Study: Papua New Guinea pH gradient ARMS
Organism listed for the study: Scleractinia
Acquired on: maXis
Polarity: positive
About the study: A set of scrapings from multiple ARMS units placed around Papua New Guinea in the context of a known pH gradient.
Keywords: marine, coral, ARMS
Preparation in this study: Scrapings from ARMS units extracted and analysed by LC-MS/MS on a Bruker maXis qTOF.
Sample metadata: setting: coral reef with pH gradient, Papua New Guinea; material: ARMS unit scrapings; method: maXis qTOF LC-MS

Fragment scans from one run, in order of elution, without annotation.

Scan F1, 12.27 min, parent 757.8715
227.030 = 100
489.055 = 49
363.051 = 38
431.064 = 31
421.027 = 30
677.120 = 29
295.042 = 23
755.711 = 23
541.067 = 21
266.059 = 19

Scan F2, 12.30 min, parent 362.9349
159.017 = 100
91.008 = 63
230.135 = 35
344.352 = 20
228.030 = 18
240.133 = 16
227.030 = 15
242.138 = 14
232.129 = 12
332.357 = 10

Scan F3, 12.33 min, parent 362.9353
159.017 = 100
227.027 = 24
91.007 = 15
242.095 = 10
160.024 = 10
242.132 = 10
150.149 = 9
215.096 = 9
240.136 = 9
109.139 = 8

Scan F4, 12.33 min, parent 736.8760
227.029 = 100
431.065 = 62
363.053 = 61
567.076 = 30
499.073 = 28
295.039 = 27
159.020 = 26
635.093 = 22
432.063 = 19
699.330 = 15

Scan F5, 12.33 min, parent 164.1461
135.149 = 100
134.143 = 59
136.154 = 21
120.121 = 20
150.179 = 14
92.076 = 13
122.135 = 12
119.114 = 11
138.155 = 11
130.114 = 10

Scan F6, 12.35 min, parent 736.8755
227.028 = 100
363.054 = 66
431.060 = 65
703.108 = 28
635.103 = 26
499.074 = 23
159.017 = 18
432.071 = 14
567.079 = 14
229.030 = 12

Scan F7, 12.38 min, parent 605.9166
201.020 = 100
227.029 = 53
266.052 = 52
159.018 = 46
130.030 = 32
363.046 = 31
295.050 = 28
198.044 = 27
202.017 = 23
243.013 = 22

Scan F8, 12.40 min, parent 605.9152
227.026 = 100
201.020 = 72
266.052 = 57
130.032 = 45
159.017 = 32
337.043 = 21
267.056 = 18
431.065 = 16
448.079 = 16
229.039 = 15

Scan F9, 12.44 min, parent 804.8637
227.030 = 100
431.064 = 68
363.054 = 44
771.130 = 42
295.041 = 42
635.093 = 32
567.087 = 30
159.017 = 28
228.029 = 28
703.106 = 25

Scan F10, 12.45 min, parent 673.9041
227.030 = 100
266.052 = 41
201.023 = 36
337.040 = 33
267.054 = 23
363.050 = 21
159.017 = 15
336.106 = 14
130.029 = 14
367.039 = 14

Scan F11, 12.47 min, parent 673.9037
227.028 = 100
266.054 = 58
201.020 = 46
337.046 = 33
159.016 = 25
177.092 = 20
295.032 = 17
269.025 = 17
437.355 = 14
363.048 = 14

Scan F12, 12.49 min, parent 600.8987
227.027 = 100
159.017 = 38
363.048 = 15
295.040 = 11
431.058 = 10
364.059 = 7
288.044 = 6
150.178 = 6
598.606 = 6
296.034 = 6

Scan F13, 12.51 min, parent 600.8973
227.028 = 100
363.051 = 53
431.062 = 37
499.077 = 17
159.018 = 17
228.030 = 13
150.181 = 9
435.038 = 7
364.046 = 7
567.084 = 6

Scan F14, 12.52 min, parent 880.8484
227.029 = 100
470.089 = 69
363.065 = 40
609.086 = 30
541.078 = 28
431.060 = 27
159.014 = 26
743.120 = 25
334.056 = 23
748.172 = 20

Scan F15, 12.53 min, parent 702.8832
227.028 = 100
363.049 = 38
295.039 = 17
159.016 = 16
431.064 = 16
228.033 = 4
432.068 = 4
364.049 = 3

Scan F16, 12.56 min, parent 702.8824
227.026 = 100
363.045 = 25
159.015 = 13
295.037 = 13
431.056 = 12
499.069 = 6
228.031 = 5
229.029 = 4

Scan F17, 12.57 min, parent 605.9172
201.019 = 100
227.026 = 71
337.038 = 65
266.049 = 45
159.018 = 36
198.040 = 34
379.040 = 30
363.039 = 28
175.108 = 19
262.963 = 19

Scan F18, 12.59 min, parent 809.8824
227.023 = 100
150.176 = 44
405.055 = 42
266.050 = 42
470.073 = 39
363.049 = 37
431.069 = 30
402.072 = 30
337.036 = 26
505.191 = 22

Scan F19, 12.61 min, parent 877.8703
227.025 = 100
402.074 = 51
541.067 = 43
470.079 = 39
363.055 = 36
876.015 = 33
473.059 = 33
217.185 = 32
431.060 = 31
677.120 = 29

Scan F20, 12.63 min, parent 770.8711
227.028 = 100
363.050 = 68
431.063 = 30
295.041 = 22
159.017 = 12
228.034 = 9
432.061 = 9
499.069 = 6
567.079 = 6
568.096 = 6

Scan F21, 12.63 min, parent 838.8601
431.061 = 100
363.048 = 68
227.028 = 48
499.073 = 34
567.079 = 22
295.039 = 21
159.017 = 15
432.061 = 11
500.080 = 8
635.092 = 7

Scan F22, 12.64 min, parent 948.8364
227.027 = 100
677.095 = 43
745.098 = 43
811.135 = 41
813.129 = 34
363.053 = 31
499.074 = 31
810.150 = 30
470.078 = 29
541.062 = 29

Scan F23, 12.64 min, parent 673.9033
227.028 = 100
266.053 = 66
201.021 = 64
337.041 = 39
402.080 = 30
159.016 = 20
243.004 = 20
228.064 = 20
421.051 = 19
269.061 = 19

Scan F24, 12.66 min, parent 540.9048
201.018 = 100
227.027 = 38
266.048 = 30
130.032 = 28
159.018 = 26
538.504 = 25
483.410 = 19
202.017 = 16
337.175 = 16
135.055 = 16

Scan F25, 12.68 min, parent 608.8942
337.042 = 100
201.016 = 65
266.052 = 44
227.024 = 35
338.038 = 32
334.061 = 28
473.060 = 22
269.046 = 18
402.093 = 16
431.045 = 16

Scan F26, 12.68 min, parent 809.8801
227.028 = 100
266.052 = 71
402.070 = 61
470.080 = 58
150.178 = 57
405.053 = 46
201.018 = 40
334.056 = 38
363.046 = 36
337.040 = 33

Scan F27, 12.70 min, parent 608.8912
201.019 = 100
337.036 = 24
227.033 = 21
243.008 = 20
159.023 = 19
266.053 = 18
244.021 = 16
198.036 = 15
312.117 = 12
471.532 = 12

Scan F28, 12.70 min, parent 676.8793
337.038 = 100
266.046 = 37
227.025 = 36
431.057 = 34
473.054 = 27
405.055 = 21
470.083 = 20
402.068 = 20
412.280 = 18
448.027 = 15

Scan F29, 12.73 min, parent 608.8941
227.026 = 100
337.039 = 79
201.019 = 79
405.056 = 57
266.053 = 53
402.074 = 35
431.055 = 30
243.004 = 27
159.016 = 24
108.924 = 22

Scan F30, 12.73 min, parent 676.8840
405.045 = 100
227.026 = 76
473.062 = 50
201.017 = 43
363.046 = 35
541.088 = 34
159.014 = 32
130.025 = 30
402.084 = 30
337.041 = 27

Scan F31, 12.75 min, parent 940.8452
227.026 = 100
431.055 = 42
363.050 = 33
839.117 = 25
771.113 = 25
876.016 = 23
667.083 = 20
874.126 = 18
567.080 = 16
567.109 = 14

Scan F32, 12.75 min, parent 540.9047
201.021 = 100
159.014 = 47
130.031 = 26
227.025 = 19
160.023 = 19
202.029 = 17
508.976 = 16
135.051 = 16
243.011 = 16
228.027 = 16

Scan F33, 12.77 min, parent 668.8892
227.028 = 100
431.065 = 74
363.050 = 46
499.074 = 42
159.016 = 29
567.092 = 18
295.036 = 13
500.084 = 9
363.138 = 9
463.023 = 9

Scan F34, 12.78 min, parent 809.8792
227.025 = 100
363.048 = 58
337.040 = 48
150.178 = 42
431.055 = 36
266.052 = 34
473.065 = 34
159.017 = 27
402.075 = 26
405.047 = 22

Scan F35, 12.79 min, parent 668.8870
227.025 = 100
363.045 = 44
431.057 = 38
159.017 = 31
567.083 = 21
500.081 = 18
499.064 = 17
228.028 = 16
635.082 = 16
295.038 = 11

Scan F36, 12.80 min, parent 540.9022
201.018 = 100
130.030 = 60
227.022 = 37
159.018 = 34
266.050 = 27
243.004 = 27
203.033 = 20
170.146 = 20
135.039 = 19
133.025 = 17

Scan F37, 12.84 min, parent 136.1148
121.107 = 100
120.101 = 39
106.084 = 28
134.117 = 27
122.112 = 13
109.101 = 7
118.082 = 6
105.075 = 6
93.083 = 5
103.071 = 5

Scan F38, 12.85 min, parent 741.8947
266.003 = 100
226.986 = 99
362.986 = 64
336.979 = 62
404.983 = 50
200.984 = 38
402.004 = 35
446.988 = 31
198.004 = 28
430.983 = 20

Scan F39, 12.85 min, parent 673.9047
200.986 = 100
226.989 = 93
266.004 = 39
362.989 = 37
336.983 = 33
267.006 = 22
472.968 = 22
447.983 = 22
268.013 = 18
158.997 = 17

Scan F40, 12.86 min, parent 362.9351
159.015 = 100
91.007 = 24
227.026 = 18
230.136 = 13
232.133 = 10
108.117 = 10
160.019 = 8
229.030 = 8
118.120 = 8
177.040 = 7

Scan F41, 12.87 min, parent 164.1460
135.148 = 100
134.140 = 64
120.122 = 29
148.162 = 28
121.129 = 16
136.154 = 15
107.106 = 11
149.168 = 10
146.126 = 9
91.085 = 9

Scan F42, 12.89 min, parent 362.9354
159.016 = 100
91.007 = 42
230.135 = 28
160.025 = 13
213.206 = 10
227.019 = 9
263.201 = 9
341.180 = 9
251.277 = 8
242.136 = 7

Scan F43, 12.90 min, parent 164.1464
135.148 = 100
134.141 = 60
149.169 = 41
120.122 = 19
121.126 = 17
148.161 = 13
136.152 = 12
118.102 = 9
108.113 = 7
106.937 = 7

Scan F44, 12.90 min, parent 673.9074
201.016 = 100
227.026 = 70
266.049 = 55
337.048 = 24
368.976 = 19
228.031 = 19
363.045 = 18
449.266 = 18
159.015 = 17
337.013 = 15

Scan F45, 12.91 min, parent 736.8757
227.025 = 100
363.047 = 50
431.059 = 24
499.063 = 21
567.077 = 19
635.093 = 16
703.092 = 16
228.030 = 14
159.017 = 12
464.067 = 11

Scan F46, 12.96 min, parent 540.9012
201.018 = 100
337.042 = 57
227.031 = 47
266.050 = 40
271.058 = 25
130.027 = 19
159.015 = 18
405.072 = 18
270.086 = 17
363.049 = 17

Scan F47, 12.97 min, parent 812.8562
150.178 = 100
227.025 = 66
541.079 = 52
609.093 = 43
381.427 = 34
473.068 = 34
567.087 = 34
266.052 = 29
363.051 = 29
402.075 = 27

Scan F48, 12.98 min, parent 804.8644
227.025 = 100
363.044 = 66
431.054 = 52
159.015 = 39
635.096 = 28
771.115 = 27
635.090 = 27
703.095 = 26
499.072 = 24
432.065 = 23

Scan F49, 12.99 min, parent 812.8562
227.025 = 100
150.178 = 73
363.047 = 57
541.075 = 52
266.043 = 50
402.074 = 49
151.183 = 47
431.062 = 39
473.059 = 37
609.076 = 36

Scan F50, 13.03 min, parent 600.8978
227.026 = 100
363.048 = 48
431.060 = 29
159.017 = 22
499.069 = 16
567.078 = 12
432.061 = 8
364.054 = 7
295.035 = 7
363.114 = 5

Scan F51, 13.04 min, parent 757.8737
227.027 = 100
363.050 = 52
489.040 = 38
431.051 = 36
266.054 = 32
353.011 = 27
625.058 = 25
755.714 = 24
567.083 = 23
635.095 = 22

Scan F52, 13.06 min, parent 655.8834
227.024 = 100
201.021 = 39
405.050 = 39
473.059 = 38
337.042 = 35
266.051 = 34
363.052 = 26
431.054 = 24
159.016 = 22
229.035 = 15

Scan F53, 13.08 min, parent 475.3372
201.019 = 100
159.016 = 62
177.177 = 39
227.031 = 38
135.046 = 36
341.275 = 34
133.034 = 33
202.017 = 31
473.506 = 31
473.558 = 31

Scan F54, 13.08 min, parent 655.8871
227.026 = 100
431.060 = 36
159.016 = 27
363.050 = 24
201.017 = 21
473.064 = 18
538.099 = 16
609.071 = 15
432.067 = 14
249.242 = 14

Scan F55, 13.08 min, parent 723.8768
227.027 = 100
159.016 = 48
431.061 = 45
337.036 = 33
363.054 = 32
266.052 = 26
473.062 = 25
703.098 = 22
636.105 = 19
610.105 = 19

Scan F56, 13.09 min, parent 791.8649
227.026 = 100
431.062 = 53
567.086 = 37
159.015 = 36
363.051 = 28
295.040 = 22
677.092 = 19
771.103 = 18
499.075 = 17
541.062 = 15

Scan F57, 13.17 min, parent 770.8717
227.043 = 100
363.075 = 60
431.090 = 43
295.058 = 13
499.107 = 12
159.028 = 8
567.123 = 7
432.094 = 4
364.082 = 4
703.142 = 4

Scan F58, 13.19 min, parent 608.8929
200.977 = 100
226.981 = 35
336.971 = 31
242.956 = 23
158.984 = 18
362.977 = 12
378.961 = 12
106.965 = 11
174.973 = 10
268.979 = 10

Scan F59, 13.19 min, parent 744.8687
226.978 = 100
336.972 = 73
200.977 = 45
404.969 = 40
430.969 = 21
158.982 = 19
362.976 = 19
294.976 = 18
472.956 = 15
446.981 = 13

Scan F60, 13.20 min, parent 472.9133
200.975 = 100
158.982 = 56
174.973 = 34
340.307 = 26
242.951 = 24
130.005 = 21
226.983 = 19
330.940 = 18
106.966 = 18
269.174 = 17

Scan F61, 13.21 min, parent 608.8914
200.950 = 100
226.948 = 39
158.964 = 19
336.927 = 17
242.925 = 13
268.938 = 12
106.950 = 11
174.949 = 9
294.936 = 7
244.920 = 7

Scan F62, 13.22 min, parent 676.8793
226.949 = 100
200.951 = 85
336.925 = 71
158.962 = 21
268.932 = 18
430.918 = 14
446.916 = 13
378.910 = 12
288.918 = 12
362.930 = 12

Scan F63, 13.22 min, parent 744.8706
336.926 = 100
226.952 = 60
200.950 = 42
404.917 = 42
362.926 = 34
472.902 = 32
498.908 = 25
242.922 = 22
430.916 = 20
440.873 = 19

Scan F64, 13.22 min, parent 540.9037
200.949 = 100
158.962 = 21
226.951 = 20
242.920 = 11
372.904 = 10
202.962 = 8
354.250 = 7
230.900 = 7
174.954 = 7
402.852 = 7

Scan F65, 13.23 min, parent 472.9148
200.950 = 100
158.961 = 81
226.947 = 39
292.908 = 24
310.929 = 24
304.912 = 23
200.058 = 21
313.990 = 20
350.883 = 20
173.074 = 19

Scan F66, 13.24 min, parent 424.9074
220.933 = 100
214.913 = 20
362.223 = 16
288.921 = 14
232.933 = 11
198.012 = 11
282.907 = 11
222.936 = 10
90.983 = 10
268.138 = 10

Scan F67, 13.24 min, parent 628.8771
288.922 = 100
220.935 = 46
226.946 = 27
356.914 = 21
158.962 = 20
289.926 = 18
221.940 = 11
336.920 = 11
424.903 = 10
227.956 = 10

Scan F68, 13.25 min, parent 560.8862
288.921 = 100
220.934 = 84
226.953 = 21
158.964 = 21
290.928 = 11
350.885 = 11
216.932 = 10
198.009 = 9
220.030 = 9
221.236 = 9

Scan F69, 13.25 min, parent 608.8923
200.951 = 100
226.952 = 47
288.921 = 32
158.964 = 21
434.868 = 18
242.919 = 13
246.945 = 13
202.957 = 12
200.865 = 12
220.932 = 12

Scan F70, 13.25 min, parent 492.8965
220.934 = 100
288.922 = 62
158.963 = 15
226.943 = 13
289.921 = 11
351.893 = 9
310.868 = 9
140.140 = 8
422.850 = 8
90.977 = 7

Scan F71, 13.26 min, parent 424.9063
220.934 = 100
232.929 = 37
250.935 = 35
158.936 = 20
288.921 = 20
296.897 = 19
186.924 = 18
222.936 = 18
217.910 = 17
221.917 = 17

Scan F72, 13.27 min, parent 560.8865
288.922 = 100
220.933 = 84
290.933 = 21
226.950 = 21
289.924 = 14
158.962 = 12
262.918 = 11
548.791 = 11
264.924 = 9
278.889 = 9

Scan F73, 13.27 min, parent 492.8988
220.933 = 100
288.919 = 65
350.889 = 21
221.941 = 12
222.934 = 10
282.890 = 9
262.923 = 9
286.890 = 8
224.928 = 8
298.910 = 8

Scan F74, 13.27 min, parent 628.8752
288.922 = 100
220.932 = 28
158.962 = 14
290.918 = 12
226.947 = 12
350.890 = 11
289.920 = 10
562.815 = 10
282.893 = 9
356.852 = 9

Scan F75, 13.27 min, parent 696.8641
288.921 = 100
226.949 = 44
356.913 = 34
220.931 = 22
486.873 = 22
402.918 = 16
426.894 = 16
375.022 = 15
217.942 = 14
222.936 = 14

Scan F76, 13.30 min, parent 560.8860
220.933 = 100
288.919 = 59
301.922 = 25
226.949 = 24
366.866 = 22
188.922 = 20
289.918 = 19
214.923 = 19
236.919 = 18
290.875 = 17
